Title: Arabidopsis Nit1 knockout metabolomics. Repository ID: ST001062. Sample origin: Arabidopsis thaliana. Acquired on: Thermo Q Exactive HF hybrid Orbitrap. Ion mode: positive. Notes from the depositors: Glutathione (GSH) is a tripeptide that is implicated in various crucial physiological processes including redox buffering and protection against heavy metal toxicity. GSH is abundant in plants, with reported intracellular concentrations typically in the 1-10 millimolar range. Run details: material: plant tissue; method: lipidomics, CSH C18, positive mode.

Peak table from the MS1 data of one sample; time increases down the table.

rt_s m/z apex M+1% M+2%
201 451.3578 7.1e5 - -
201 229.1955 6.9e5 - -
201 289.2166 6.5e5 - -
201 391.3361 6.0e5 40 -
202 312.3266 8.8e5 - -
202 301.1414 4.1e6 21 1
202 401.3421 1.9e6 28 -
202 583.3954 8.6e5 48 -
203 447.3839 5.6e5 28 -
203 818.4759 5.1e5 23 -
203 813.5144 7.6e5 63 -
204 324.2174 2.8e6 20 -
204 427.7995 8.2e5 57 -
204 854.5922 3.4e6 54 14
204 840.5401 1.8e6 45 16
204 765.4564 9.4e5 48 17
204 799.5689 8.2e5 21 -
204 439.3577 5.9e5 36 -
205 814.5603 1.3e6 34 12
205 583.4159 6.9e5 - -
205 776.5092 6.2e5 53 -
205 479.3526 1.2e6 36 -
205 830.5106 8.4e5 76 -
205 214.0741 5.1e5 - -
206 772.5498 3.3e6 48 -
206 214.0803 1.3e6 - -
206 462.3435 1.2e6 - -
206 434.8068 9.1e5 54 -
206 678.4939 5.8e5 - -
206 789.5130 4.4e6 50 14
206 442.8045 1.7e6 45 -
206 730.4671 1.3e6 - -
206 214.1021 1.2e6 - -
206 219.0478 6.2e5 - -
207 533.4148 5.3e6 44 10
207 137.8536 4.7e6 - -
207 850.5966 4.7e6 42 13
207 459.3626 4.5e6 34 -
207 788.5451 3.5e6 40 13
207 549.4107 3.5e6 34 -
207 137.8571 3.3e6 - -
207 307.2424 3.1e6 22 -
207 345.2582 2.9e6 35 -
207 796.5495 2.6e6 36 -
207 784.5579 2.3e6 41 -
207 429.3160 2.1e6 34 -
207 818.5636 2.1e6 - -
207 138.1044 2.1e6 - -
207 822.5660 2.0e6 42 -
207 627.4777 1.6e6 - -
207 138.1078 1.5e6 - -
207 175.1483 1.4e6 - -
207 1119.8540 9.5e5 102 -
207 333.2581 9.3e5 - -
207 587.4671 8.5e5 - -
207 321.2579 8.2e5 - -
207 145.1013 7.7e5 - -
207 128.0622 7.6e5 - -
207 605.4789 7.4e5 - -
207 200.0740 6.8e5 - -
207 349.2531 6.6e5 - -
207 459.3219 6.2e5 - -
207 135.1169 6.1e5 - -
207 193.1589 6.0e5 - -
207 411.3050 5.7e5 - -
207 267.2109 5.6e5 - -
207 138.3554 5.2e5 - -
207 591.4176 4.8e6 49 -
207 492.4049 3.7e6 28 -
207 167.0340 2.8e6 - -
207 812.5445 2.5e6 59 -
207 875.6320 2.0e6 127 -
207 209.0811 1.6e6 - -
207 261.1489 1.6e6 - -
207 823.5183 1.5e6 - -
207 121.0286 1.4e6 - -
207 300.1450 1.2e6 - -
207 191.0705 1.2e6 - -
207 435.3225 1.1e6 30 -
207 794.5330 1.1e6 57 -
207 471.3625 1.1e6 34 -
207 464.3734 1.1e6 - -
207 587.4372 9.3e5 - -
207 411.7865 7.9e5 - -
207 953.5812 7.8e5 69 -
207 133.1013 6.5e5 - -
207 141.0700 6.2e5 - -
207 593.4425 6.1e5 - -
207 969.5758 6.0e5 - -
207 429.2409 5.6e5 - -
207 304.2140 5.3e5 - -
208 811.4977 2.4e6 46 -
208 131.1626 1.2e6 - -
208 834.5267 8.8e5 - -
208 341.2845 8.2e5 - -
208 406.7756 5.4e5 - -
209 416.3739 4.4e6 28 -
209 458.4209 2.3e6 34 -
209 259.1908 1.8e6 - -
209 258.0979 6.2e5 - -
209 770.5338 2.7e6 54 -
209 424.7941 2.3e6 51 -
209 824.5446 6.5e5 77 -
209 848.5813 4.8e6 49 -
209 586.4343 3.2e6 23 -
209 798.5644 1.7e6 - -
209 782.5414 1.6e6 58 -
209 550.4167 9.8e5 - -
209 762.5168 6.3e5 - -
209 486.4309 5.1e5 - -
209 279.1528 5.0e5 - -
210 855.5033 3.3e6 - -
210 826.5669 8.3e5 57 -
210 214.1272 5.8e5 - -
210 861.4803 2.9e6 60 22
210 806.5359 2.7e6 - -
210 796.5495 2.6e6 51 -
210 584.4219 1.6e6 - -
210 413.7836 1.3e6 45 -
210 421.7812 1.1e6 49 -
210 712.4924 1.0e6 42 19
210 613.4831 9.4e5 56 -
210 877.4864 8.6e5 51 12
210 443.3891 8.5e5 - -
210 583.4148 7.2e5 - -
210 754.5021 6.6e5 62 -
210 381.3521 6.1e5 31 -
210 425.3784 5.7e5 - -
210 746.4980 5.5e5 - -
210 441.7968 5.3e5 - -
210 775.5345 5.2e5 46 -
211 774.5652 3.8e6 44 12
211 557.4208 3.5e6 39 9
211 764.5325 2.4e6 50 16
211 782.4990 2.4e6 47 13
211 816.5376 1.5e6 43 -
211 477.4098 1.2e6 42 -
211 593.4578 1.2e6 41 -
211 298.3108 1.1e6 23 -
211 824.5818 7.6e5 50 -
211 335.2583 7.5e5 - -
211 883.4625 6.0e5 - -
211 765.4729 5.5e5 49 -
211 306.2793 5.5e5 - -
211 688.5002 5.3e5 - -
211 307.2270 6.9e5 - -
211 304.2638 6.0e5 - -
211 787.4532 5.7e5 - -
212 760.4897 3.0e6 44 11
212 337.2742 8.0e5 - -
212 836.5837 7.8e5 - -
212 832.5712 4.5e6 42 10
212 813.5137 4.2e6 51 30
212 807.5385 1.6e6 - -
212 312.3264 1.4e6 - -
212 757.4298 1.2e6 40 -
212 403.7707 1.1e6 48 -
212 728.4879 6.7e5 - -
212 505.3900 5.6e5 40 -
212 301.1413 2.9e6 16 -
212 413.2666 2.6e6 27 -
212 780.4821 8.1e5 - -
212 368.4256 8.0e5 30 -
213 772.4895 5.5e6 48 10
213 847.4744 8.1e5 39 39
213 479.3739 1.3e6 30 -
213 770.5335 9.5e5 - -
213 409.3793 9.0e5 - -
213 214.0742 6.1e5 - -
214 884.6023 3.0e6 55 15
214 187.6235 8.8e5 - -
214 842.5166 6.6e5 43 56
214 187.6289 5.9e5 - -
215 231.6420 1.5e6 17 -
215 335.2584 1.4e6 22 -
215 954.6168 1.3e6 53 19
215 307.2272 1.0e6 12 -
215 231.6494 9.1e5 - -
215 816.5395 9.0e5 63 -
215 231.8927 7.8e5 - -
215 567.4418 7.2e5 41 -
215 828.5388 1.2e6 57 22
215 947.5138 1.0e6 68 24
215 408.7735 9.9e5 47 -
215 782.5349 8.0e5 54 -
215 232.8806 6.8e5 - -
215 494.3848 1.8e6 37 -
215 364.3579 1.6e6 30 -
215 160.0759 7.9e5 - -
216 830.5920 4.3e6 51 13
216 812.5058 1.6e6 52 -
216 131.1626 1.2e6 - -
216 800.5451 8.7e5 - -
216 473.3188 1.1e6 32 -
216 461.3634 5.5e5 35 -
217 791.5641 6.0e5 38 -
217 1011.6240 5.7e5 56 -
217 597.4136 4.2e6 41 9
217 395.3678 2.6e6 33 -
217 301.1413 2.6e6 20 -
